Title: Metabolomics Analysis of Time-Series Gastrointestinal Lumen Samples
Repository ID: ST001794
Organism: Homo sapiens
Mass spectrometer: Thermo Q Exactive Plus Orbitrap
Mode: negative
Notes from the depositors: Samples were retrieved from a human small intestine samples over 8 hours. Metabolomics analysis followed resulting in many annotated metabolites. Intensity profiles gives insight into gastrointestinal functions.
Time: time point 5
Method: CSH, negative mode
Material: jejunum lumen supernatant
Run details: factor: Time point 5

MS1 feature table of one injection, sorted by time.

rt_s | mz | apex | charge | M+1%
2 | 116.9325 | 2.0e5 | - | -
2 | 125.8979 | 1.1e5 | - | -
3 | 123.9001 | 3.3e5 | - | -
5 | 114.9344 | 3.9e5 | - | -
5 | 139.0052 | 2.1e5 | - | -
5 | 213.1319 | 1.1e5 | - | -
5 | 212.0132 | 6.3e5 | - | -
7 | 358.9440 | 1.1e5 | - | -
8 | 236.8687 | 9.2e4 | - | -
9 | 114.9344 | 5.1e5 | - | -
9 | 211.2262 | 1.6e5 | - | -
9 | 140.9814 | 1.5e5 | - | -
10 | 222.9506 | 1.1e5 | - | -
10 | 214.0646 | 1.5e5 | - | -
11 | 139.0052 | 2.2e5 | - | -
11 | 135.0340 | 2.0e5 | - | -
11 | 201.0238 | 1.0e5 | - | -
11 | 212.0513 | 2.0e5 | - | -
11 | 160.8665 | 1.4e5 | - | -
11 | 158.8691 | 1.4e5 | - | -
12 | 215.0808 | 9.6e4 | - | -
12 | 168.9734 | 9.1e4 | - | -
13 | 175.9514 | 1.0e5 | - | -
13 | 147.9447 | 1.2e5 | - | -
14 | 212.0203 | 6.3e5 | - | -
14 | 137.0256 | 2.3e5 | - | -
14 | 226.0895 | 8.7e4 | - | -
14 | 142.0184 | 2.2e5 | - | -
14 | 336.9624 | 8.7e4 | - | -
14 | 236.9700 | 8.3e4 | - | -
15 | 262.0196 | 1.8e5 | - | -
15 | 116.9327 | 3.8e5 | - | -
15 | 137.0247 | 2.6e5 | - | -
16 | 203.9438 | 1.5e5 | - | -
16 | 220.0185 | 1.2e5 | - | -
18 | 114.9345 | 5.9e5 | - | -
18 | 212.1346 | 2.6e5 | - | -
19 | 116.9707 | 2.6e5 | - | -
19 | 213.1321 | 1.2e5 | - | -
19 | 136.9350 | 8.2e4 | - | -
20 | 364.8874 | 9.1e4 | - | -
20 | 235.9518 | 8.1e4 | - | -
21 | 369.2391 | 1.8e5 | - | -
21 | 238.9101 | 2.6e5 | - | -
21 | 163.0383 | 2.3e5 | - | -
21 | 139.0242 | 2.1e5 | - | -
21 | 169.8322 | 1.9e5 | - | -
21 | 211.2256 | 1.8e5 | - | -
21 | 167.8350 | 1.7e5 | - | -
21 | 136.8611 | 9.5e4 | - | -
22 | 212.0200 | 8.6e5 | - | -
22 | 173.0438 | 5.1e5 | - | -
22 | 135.0433 | 5.0e5 | - | -
22 | 160.8402 | 4.6e5 | - | -
22 | 212.0546 | 3.9e5 | - | -
22 | 183.0142 | 3.8e5 | - | -
22 | 132.8660 | 3.5e5 | - | -
22 | 128.0335 | 3.2e5 | - | -
22 | 125.8984 | 3.2e5 | - | -
22 | 134.8631 | 2.6e5 | - | -
22 | 352.1020 | 1.9e5 | - | -
22 | 127.8955 | 1.2e5 | - | -
22 | 165.0037 | 1.1e5 | - | -
22 | 195.0508 | 5.6e5 | - | -
22 | 341.0498 | 3.3e5 | - | -
22 | 178.0493 | 2.6e5 | - | -
22 | 363.1071 | 2.0e5 | - | -
23 | 225.0600 | 8.5e5 | - | -
23 | 181.9900 | 6.0e5 | - | -
23 | 173.0801 | 5.0e5 | - | -
23 | 367.1378 | 4.3e5 | - | -
23 | 293.0488 | 3.2e5 | - | -
23 | 211.0959 | 2.9e5 | - | -
23 | 273.0062 | 2.4e5 | - | -
23 | 361.1485 | 2.3e5 | - | -
23 | 241.1065 | 1.4e5 | - | -
23 | 281.1380 | 6.5e5 | - | -
23 | 486.2778 | 6.5e5 | - | -
23 | 380.9904 | 5.6e5 | - | -
23 | 165.0539 | 4.2e5 | - | -
23 | 244.0655 | 3.5e5 | - | -
23 | 129.0538 | 3.3e5 | - | -
23 | 165.0176 | 2.4e5 | - | -
24 | 116.3255 | 7.4e5 | - | -
24 | 124.5715 | 7.2e5 | - | -
24 | 116.9327 | 6.2e5 | - | -
24 | 265.1464 | 5.9e5 | - | -
24 | 213.0154 | 5.3e5 | - | -
24 | 304.2068 | 5.0e5 | - | -
24 | 229.0686 | 4.7e5 | - | -
24 | 116.3279 | 3.9e5 | - | -
24 | 507.2206 | 3.1e5 | - | -
24 | 301.0913 | 2.3e5 | - | -
24 | 271.0810 | 7.8e5 | - | -
24 | 186.1119 | 5.1e5 | - | -
24 | 157.0488 | 1.4e5 | - | -
24 | 227.0757 | 8.6e5 | - | -
24 | 243.0607 | 8.4e5 | - | -
24 | 427.1239 | 8.3e5 | - | -
24 | 195.0858 | 7.9e5 | - | -
24 | 802.3617 | 7.3e5 | - | -
24 | 141.0176 | 6.6e5 | - | -
24 | 425.1089 | 6.1e5 | - | -
24 | 445.2054 | 5.5e5 | - | -
24 | 183.0048 | 5.4e5 | - | -
24 | 527.0653 | 4.7e5 | - | -
24 | 323.0602 | 2.7e5 | - | -
24 | 207.0859 | 2.5e5 | - | -
24 | 377.2709 | 2.4e5 | - | -
25 | 221.0287 | 8.6e5 | - | -
25 | 383.0604 | 8.4e5 | - | -
25 | 207.0495 | 8.3e5 | - | -
25 | 242.0502 | 8.2e5 | - | -
25 | 259.0446 | 8.0e5 | - | -
25 | 229.0339 | 6.7e5 | - | -
25 | 189.0540 | 6.3e5 | - | -
25 | 343.2109 | 6.2e5 | - | -
25 | 193.0337 | 5.4e5 | - | -
25 | 271.1022 | 4.8e5 | - | -
25 | 325.0916 | 2.5e5 | - | -
25 | 283.0283 | 8.7e5 | - | -
25 | 219.0130 | 8.6e5 | - | -
25 | 123.9002 | 7.2e5 | - | -
25 | 205.0338 | 6.3e5 | - | -
26 | 132.0437 | 4.6e5 | - | -
26 | 285.0440 | 4.3e5 | - | -
26 | 379.0668 | 3.5e5 | - | -
26 | 187.0402 | 7.1e5 | - | -
26 | 245.0644 | 5.8e5 | - | -
26 | 133.0124 | 5.1e5 | - | -
26 | 935.5930 | 8.2e5 | - | -
26 | 114.9345 | 7.7e5 | - | -
26 | 636.3536 | 7.2e5 | - | -
26 | 493.3121 | 6.5e5 | - | -
26 | 243.0076 | 5.7e5 | - | -
27 | 150.0634 | 8.5e5 | - | -
27 | 149.0466 | 4.8e5 | - | -
27 | 391.1953 | 2.8e5 | - | -
27 | 150.0655 | 8.5e5 | - | -
27 | 639.3184 | 7.6e5 | - | -
27 | 124.5716 | 7.1e5 | - | -
27 | 323.1331 | 6.4e5 | - | -
27 | 329.2317 | 6.3e5 | - | -
27 | 146.0230 | 2.4e5 | - | -
28 | 134.0229 | 6.8e5 | - | -
28 | 449.1339 | 6.2e5 | - | -
28 | 135.0340 | 2.5e5 | - | -
28 | 554.3129 | 5.1e5 | - | -
29 | 193.0489 | 8.7e5 | - | -
29 | 612.3100 | 3.7e5 | - | -
29 | 135.0434 | 7.9e5 | - | -
29 | 373.0311 | 6.8e5 | - | -
29 | 138.0179 | 5.0e5 | - | -
29 | 229.0491 | 3.7e5 | - | -
29 | 211.1324 | 2.3e5 | - | -
30 | 307.0445 | 2.9e5 | - | -
30 | 156.9892 | 2.8e5 | - | -
30 | 335.0754 | 1.4e5 | - | -
30 | 463.0857 | 1.3e5 | - | -
30 | 126.9995 | 5.6e5 | - | -
30 | 191.0543 | 4.8e5 | - | -
30 | 254.0140 | 4.0e5 | - | -
30 | 315.0493 | 2.4e5 | - | -
30 | 210.9814 | 2.3e5 | - | -
30 | 461.0701 | 2.3e5 | - | -
30 | 375.0281 | 2.1e5 | - | -
30 | 216.0346 | 2.0e5 | - | -
30 | 213.1329 | 1.4e5 | - | -
30 | 400.0505 | 1.4e5 | - | -
30 | 134.8634 | 1.3e5 | - | -
30 | 236.0031 | 1.1e5 | - | -
30 | 158.0593 | 4.1e5 | - | -
30 | 433.1115 | 1.5e5 | - | -
30 | 223.0186 | 1.5e5 | - | -
30 | 345.0364 | 1.1e5 | - | -
30 | 145.0122 | 1.0e5 | - | -
30 | 215.0806 | 9.4e4 | - | -
31 | 551.3024 | 3.0e5 | - | -
31 | 287.0547 | 1.1e5 | - | -
31 | 142.9771 | 2.5e5 | - | -
31 | 354.0894 | 2.4e5 | - | -
31 | 241.1793 | 1.2e5 | - | -
31 | 333.2054 | 9.6e4 | - | -
32 | 538.3183 | 2.6e5 | 1 | 43
32 | 427.2680 | 1.8e5 | - | -
32 | 152.0335 | 1.3e5 | - | -
32 | 189.0026 | 8.9e4 | - | -
32 | 143.1060 | 3.4e5 | - | -
32 | 251.1638 | 1.6e5 | - | -
32 | 214.0643 | 1.4e5 | - | -
32 | 229.9953 | 9.5e4 | - | -
33 | 540.3340 | 5.7e5 | - | -
33 | 375.2401 | 5.6e5 | - | -
33 | 329.0837 | 3.8e5 | - | -
33 | 135.0341 | 2.0e5 | - | -
33 | 125.8983 | 1.7e5 | - | -
33 | 249.1482 | 3.5e5 | - | -
33 | 402.2591 | 2.8e5 | - | -
33 | 639.4088 | 2.5e5 | - | -
33 | 453.2472 | 1.7e5 | - | -
33 | 283.1359 | 1.7e5 | - | -
33 | 153.0176 | 1.2e5 | - | -
33 | 276.9414 | 1.0e5 | - | -
34 | 335.2212 | 5.0e5 | - | -
34 | 212.9255 | 2.6e5 | - | -
34 | 211.2263 | 2.0e5 | - | -
34 | 313.2371 | 5.0e5 | - | -
34 | 143.0485 | 3.2e5 | - | -
34 | 132.8661 | 1.5e5 | - | -
34 | 116.9707 | 1.1e5 | - | -
34 | 174.9521 | 6.9e5 | - | -
34 | 157.1216 | 5.3e5 | - | -
34 | 321.2052 | 9.4e4 | - | -
34 | 275.1642 | 9.0e4 | - | -
35 | 169.1217 | 2.0e5 | - | -
35 | 381.2263 | 1.6e5 | - | -
35 | 359.1824 | 1.9e5 | - | -
35 | 212.0513 | 1.7e5 | - | -
35 | 215.0806 | 7.2e4 | - | -
36 | 309.1516 | 1.1e5 | - | -
36 | 212.1021 | 1.5e5 | - | -
36 | 212.0479 | 1.3e5 | - | -
37 | 211.2247 | 1.8e5 | - | -
37 | 148.1114 | 1.4e5 | - | -
37 | 239.0583 | 3.7e5 | - | -
37 | 223.0266 | 2.3e5 | - | -
38 | 593.2707 | 4.0e5 | - | -
38 | 471.1156 | 2.9e5 | - | -
38 | 489.1778 | 2.7e5 | - | -
38 | 147.9447 | 9.7e4 | - | -
38 | 293.2109 | 7.1e5 | - | -
38 | 134.8635 | 1.3e5 | - | -
38 | 175.9515 | 1.2e5 | - | -
38 | 469.2634 | 1.0e5 | - | -
38 | 143.9764 | 9.7e4 | - | -
39 | 135.0341 | 2.2e5 | - | -
39 | 309.2057 | 1.6e5 | - | -
39 | 159.9738 | 9.0e4 | - | -
39 | 212.0497 | 2.0e5 | - | -
39 | 215.0807 | 8.3e4 | - | -
39 | 291.1953 | 4.2e5 | - | -
40 | 171.1374 | 4.0e5 | - | -
40 | 144.9728 | 2.4e5 | - | -
40 | 212.0955 | 2.3e5 | - | -
40 | 202.9857 | 1.7e5 | - | -
40 | 183.1374 | 1.6e5 | - | -
40 | 207.1374 | 1.5e5 | - | -
40 | 551.3024 | 4.5e5 | - | -
40 | 374.8926 | 1.6e5 | - | -
40 | 315.2523 | 1.3e5 | - | -
41 | 116.9268 | 2.4e5 | - | -
41 | 137.0257 | 2.3e5 | - | -
41 | 433.2150 | 2.1e5 | - | -
41 | 209.9330 | 1.2e5 | - | -
41 | 271.2266 | 2.1e5 | - | -
41 | 215.0030 | 1.6e5 | - | -
41 | 434.8590 | 9.6e4 | - | -
41 | 163.0232 | 8.9e4 | - | -
41 | 474.8511 | 8.2e4 | - | -
42 | 279.1620 | 6.6e5 | - | -
42 | 238.9101 | 9.9e4 | - | -
42 | 358.9444 | 9.0e4 | - | -
42 | 309.1727 | 7.7e5 | - | -
42 | 323.1670 | 1.4e5 | - | -
42 | 246.9796 | 8.8e4 | - | -
43 | 329.2105 | 4.9e5 | - | -
43 | 299.0044 | 1.2e5 | - | -
43 | 316.9220 | 9.8e4 | - | -
43 | 503.1932 | 4.3e5 | - | -
43 | 114.9345 | 3.3e5 | - | -
43 | 183.0107 | 2.4e5 | - | -
43 | 369.1253 | 2.3e5 | - | -
43 | 336.8968 | 9.7e4 | - | -
43 | 485.1316 | 8.7e5 | 1 | 26
43 | 393.1698 | 6.0e5 | 1 | 21
43 | 493.2451 | 2.4e5 | - | -
43 | 491.2294 | 2.0e5 | - | -
43 | 567.1014 | 1.8e5 | - | -
43 | 489.1233 | 1.4e5 | - | -
43 | 395.1490 | 1.2e5 | - | -
45 | 353.1985 | 5.4e5 | - | -
45 | 535.3072 | 5.1e5 | 1 | 49
45 | 529.2991 | 3.2e5 | - | -
45 | 212.0990 | 1.8e5 | - | -
45 | 140.9814 | 1.4e5 | - | -
45 | 204.9398 | 1.4e5 | - | -
45 | 317.2106 | 8.6e5 | - | -
45 | 407.1853 | 4.2e5 | - | -
45 | 197.1533 | 3.6e5 | - | -
45 | 185.1531 | 3.1e5 | - | -
45 | 183.0108 | 3.0e5 | - | -
45 | 171.1374 | 2.1e5 | - | -
45 | 319.2259 | 2.1e5 | - | -
45 | 178.9434 | 1.4e5 | - | -
46 | 139.0383 | 2.6e5 | - | -
47 | 474.8521 | 1.0e5 | - | -
47 | 469.2639 | 9.0e4 | - | -
47 | 212.1024 | 1.3e5 | - | -
47 | 254.0143 | 9.2e4 | - | -
48 | 418.9112 | 1.0e5 | - | -
48 | 352.9274 | 8.9e4 | - | -
48 | 142.0393 | 8.5e4 | - | -
48 | 123.9702 | 9.4e4 | - | -
48 | 213.1309 | 7.9e4 | - | -
48 | 336.8971 | 7.2e4 | - | -
49 | 396.9287 | 1.9e5 | - | -
49 | 307.0445 | 7.3e4 | - | -
50 | 370.8669 | 9.1e4 | - | -
50 | 242.9842 | 8.3e4 | - | -
50 | 116.9707 | 2.0e5 | - | -
50 | 215.0808 | 9.0e4 | - | -
51 | 211.2259 | 1.7e5 | - | -
51 | 246.9798 | 1.0e5 | - | -
51 | 299.0048 | 1.0e5 | - | -
51 | 293.1781 | 8.5e5 | 1 | 14
51 | 316.9224 | 9.7e4 | - | -
51 | 146.0230 | 8.4e4 | - | -
51 | 179.0544 | 7.8e4 | - | -
52 | 305.0220 | 7.9e4 | - | -
52 | 293.8897 | 7.5e4 | - | -
53 | 213.1321 | 1.1e5 | - | -
53 | 407.1854 | 1.0e5 | - | -
54 | 499.1476 | 1.1e5 | - | -
54 | 571.2866 | 7.3e5 | 1 | 27
54 | 271.2264 | 1.0e5 | - | -
54 | 238.8689 | 1.0e5 | - | -
54 | 139.0053 | 2.4e5 | - | -
54 | 336.9625 | 9.6e4 | - | -
55 | 137.0258 | 2.9e5 | - | -
55 | 576.3283 | 3.8e5 | 1 | 23
56 | 526.3123 | 4.2e5 | 1 | 28
56 | 124.9666 | 2.6e5 | - | -
56 | 474.2602 | 2.4e5 | - | -
56 | 215.0808 | 7.8e4 | - | -
57 | 227.2004 | 9.3e4 | - | -
58 | 358.9444 | 1.1e5 | - | -
58 | 155.0000 | 3.9e5 | - | -
58 | 199.1690 | 3.6e5 | - | -
58 | 212.0957 | 2.3e5 | - | -
58 | 292.9446 | 1.6e5 | - | -
59 | 434.8593 | 1.0e5 | - | -
59 | 212.0581 | 6.0e5 | - | -
59 | 292.8901 | 2.8e5 | - | -
59 | 220.9549 | 1.2e5 | - | -
60 | 597.3023 | 3.9e5 | 1 | 33
60 | 215.0084 | 1.4e5 | - | -
60 | 271.1693 | 1.4e5 | - | -
60 | 287.9100 | 1.2e5 | - | -
60 | 136.9351 | 9.3e4 | - | -
61 | 456.3340 | 2.1e5 | - | -
61 | 236.9150 | 1.8e5 | - | -
61 | 116.9327 | 1.5e5 | - | -
61 | 209.9330 | 1.4e5 | - | -
61 | 203.9439 | 1.3e5 | - | -
61 | 299.2578 | 8.3e4 | - | -
61 | 483.2706 | 6.1e5 | 1 | 25
61 | 176.9476 | 4.3e5 | - | -
61 | 626.3438 | 3.4e5 | - | -
61 | 538.3129 | 2.9e5 | 1 | 32
61 | 341.1942 | 8.6e4 | - | -
61 | 268.8998 | 7.2e4 | - | -
62 | 226.0896 | 8.3e4 | - | -
62 | 202.9441 | 6.0e5 | - | -
62 | 240.8693 | 1.7e5 | - | -
62 | 234.8706 | 1.1e5 | - | -
62 | 634.3313 | 1.0e5 | - | -
62 | 478.2917 | 8.9e4 | - | -
62 | 307.1934 | 5.6e5 | 1 | 20
62 | 297.2420 | 2.5e5 | - | -
62 | 200.9483 | 2.0e5 | - | -
62 | 201.9479 | 1.8e5 | - | -
63 | 480.3785 | 1.9e5 | - | -
63 | 194.9045 | 1.3e5 | - | -
63 | 260.9156 | 9.2e4 | - | -
63 | 393.2826 | 7.2e4 | - | -
63 | 234.9194 | 3.1e5 | - | -
63 | 337.2037 | 2.7e5 | 1 | 18
63 | 574.3292 | 1.7e5 | - | -
63 | 215.0807 | 9.4e4 | - | -
63 | 457.3373 | 8.5e4 | - | -
64 | 602.3441 | 8.2e5 | 1 | 25
64 | 737.3945 | 3.6e5 | 1 | 49
64 | 137.0257 | 2.8e5 | - | -
64 | 140.9815 | 1.4e5 | - | -
64 | 233.1535 | 1.3e5 | - | -
64 | 588.3285 | 9.0e4 | - | -
64 | 212.0396 | 8.5e4 | - | -
64 | 352.9276 | 8.3e4 | - | -
64 | 340.2015 | 3.2e5 | - | -
64 | 677.3725 | 1.2e5 | - | -
64 | 713.3497 | 1.1e5 | - | -
65 | 238.8689 | 1.4e5 | - | -
65 | 204.9400 | 1.3e5 | - | -
65 | 549.2814 | 4.9e5 | 1 | 26
65 | 573.3256 | 4.3e5 | - | -
65 | 213.0178 | 1.3e5 | - | -
65 | 319.2107 | 1.1e5 | - | -
65 | 445.2195 | 1.0e5 | - | -
65 | 309.1827 | 1.3e5 | - | -
66 | 212.1338 | 6.7e5 | - | -
